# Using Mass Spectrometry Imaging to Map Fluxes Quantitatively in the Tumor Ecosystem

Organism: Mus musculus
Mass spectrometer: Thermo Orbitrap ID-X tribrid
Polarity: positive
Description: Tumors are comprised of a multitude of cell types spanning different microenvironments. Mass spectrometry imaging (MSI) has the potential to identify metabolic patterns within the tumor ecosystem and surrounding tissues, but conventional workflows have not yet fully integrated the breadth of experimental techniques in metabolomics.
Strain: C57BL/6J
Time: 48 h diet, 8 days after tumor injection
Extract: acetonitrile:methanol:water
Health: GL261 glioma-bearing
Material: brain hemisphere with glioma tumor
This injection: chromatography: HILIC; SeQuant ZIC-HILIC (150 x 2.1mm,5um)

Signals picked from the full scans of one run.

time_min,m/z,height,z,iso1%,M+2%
9.45,151.096,2.9e3,-,-,-
9.45,89.115,2.0e3,-,-,-
9.48,152.071,9.6e3,-,-,-
9.48,123.964,8.2e3,-,-,-
9.48,115.087,8.2e3,-,-,-
9.48,87.044,8.1e3,-,-,-
9.48,116.143,6.7e3,-,-,-
9.48,116.071,5.9e3,-,-,-
9.48,86.060,5.1e3,-,-,-
9.48,714.559,4.3e3,-,-,-
9.48,116.002,4.1e3,-,-,-
9.48,128.071,4.0e3,-,-,-
9.48,299.004,3.9e3,-,-,-
9.48,98.060,2.9e3,-,-,-
9.48,120.065,2.6e3,-,-,-
9.48,124.076,2.6e3,-,-,-
9.51,103.075,6.3e3,-,-,-
9.51,214.647,3.4e3,-,-,-
9.51,290.269,2.5e3,-,-,-
9.51,202.228,2.0e3,-,-,-
9.55,123.100,6.4e3,-,-,-
9.55,99.055,5.6e3,-,-,-
9.58,93.040,9.4e3,-,-,-
9.58,132.065,3.4e3,-,-,-
9.61,81.045,5.8e4,-,-,-
9.61,369.250,1.5e4,1,21,-
9.61,152.071,1.2e4,-,-,-
9.61,185.128,8.0e3,-,-,-
9.61,89.060,6.3e3,-,-,-
9.61,139.018,4.1e3,-,-,-
9.61,199.987,4.1e3,-,-,-
9.64,74.096,2.7e4,-,-,-
9.64,203.147,2.0e4,-,-,-
9.64,357.250,1.9e4,1,20,-
9.64,81.044,1.3e4,-,-,-
9.64,123.080,5.7e3,-,-,-
9.64,530.903,2.7e3,-,-,-
9.64,629.838,2.4e3,-,-,-
9.68,236.934,7.7e3,-,-,-
9.68,179.128,6.5e3,-,-,-
9.68,111.092,4.6e3,-,-,-
9.68,528.886,2.7e3,-,-,-
9.68,167.154,2.5e3,-,-,-
9.68,107.070,2.1e3,-,-,-
9.71,130.159,1.6e4,-,-,-
9.71,177.975,1.3e4,-,-,-
9.71,164.128,8.7e3,-,-,-
9.71,184.073,7.7e3,-,-,-
9.71,243.158,3.3e3,-,-,-
9.71,114.055,2.8e3,-,-,-
9.71,149.023,2.2e3,-,-,-
9.74,306.082,2.0e4,-,-,-
9.74,254.949,1.6e4,-,-,-
9.74,139.123,1.0e4,-,-,-
9.74,114.091,9.8e3,-,-,-
9.74,115.087,9.2e3,-,-,-
9.74,123.964,8.7e3,-,-,-
9.74,87.044,8.0e3,-,-,-
9.74,93.045,7.6e3,-,-,-
9.74,188.070,6.3e3,-,-,-
9.74,113.071,5.2e3,-,-,-
9.74,130.050,5.0e3,-,-,-
9.74,88.076,4.8e3,-,-,-
9.74,84.044,4.1e3,-,-,-
9.74,213.073,3.8e3,-,-,-
9.74,97.991,3.8e3,-,-,-
9.74,125.107,3.4e3,-,-,-
9.74,166.086,3.3e3,-,-,-
9.74,75.100,3.1e3,-,-,-
9.74,150.055,2.7e3,-,-,-
9.74,393.920,2.7e3,-,-,-
9.74,74.060,2.6e3,-,-,-
9.74,88.233,2.0e3,-,-,-
9.77,121.086,1.2e4,-,-,-
9.77,158.154,9.1e3,-,-,-
9.77,163.133,5.4e3,-,-,-
9.77,105.055,3.0e3,-,-,-
9.77,427.378,2.5e3,-,-,-
9.77,217.997,2.4e3,-,-,-
9.81,178.975,1.5e4,-,-,-
9.81,131.118,7.1e3,-,-,-
9.81,95.060,6.9e3,-,-,-
9.81,99.055,5.3e3,-,-,-
9.81,106.053,4.3e3,-,-,-
9.81,280.994,3.9e3,-,-,-
9.81,152.082,3.3e3,-,-,-
9.84,127.073,3.3e4,-,-,-
9.84,202.968,3.5e3,-,-,-
9.84,360.032,2.2e3,-,-,-
9.87,322.077,5.8e4,1,11,-
9.87,91.029,5.3e4,-,-,-
9.87,105.045,1.6e4,-,-,-
9.87,203.085,1.3e4,1,15,-
9.87,344.059,1.3e4,-,-,-
9.87,367.135,8.6e3,-,-,-
9.87,304.066,8.6e3,-,-,-
9.87,374.910,4.6e3,-,-,-
9.87,132.077,4.4e3,-,-,-
9.87,130.050,4.2e3,-,-,-
9.87,471.885,3.3e3,-,-,-
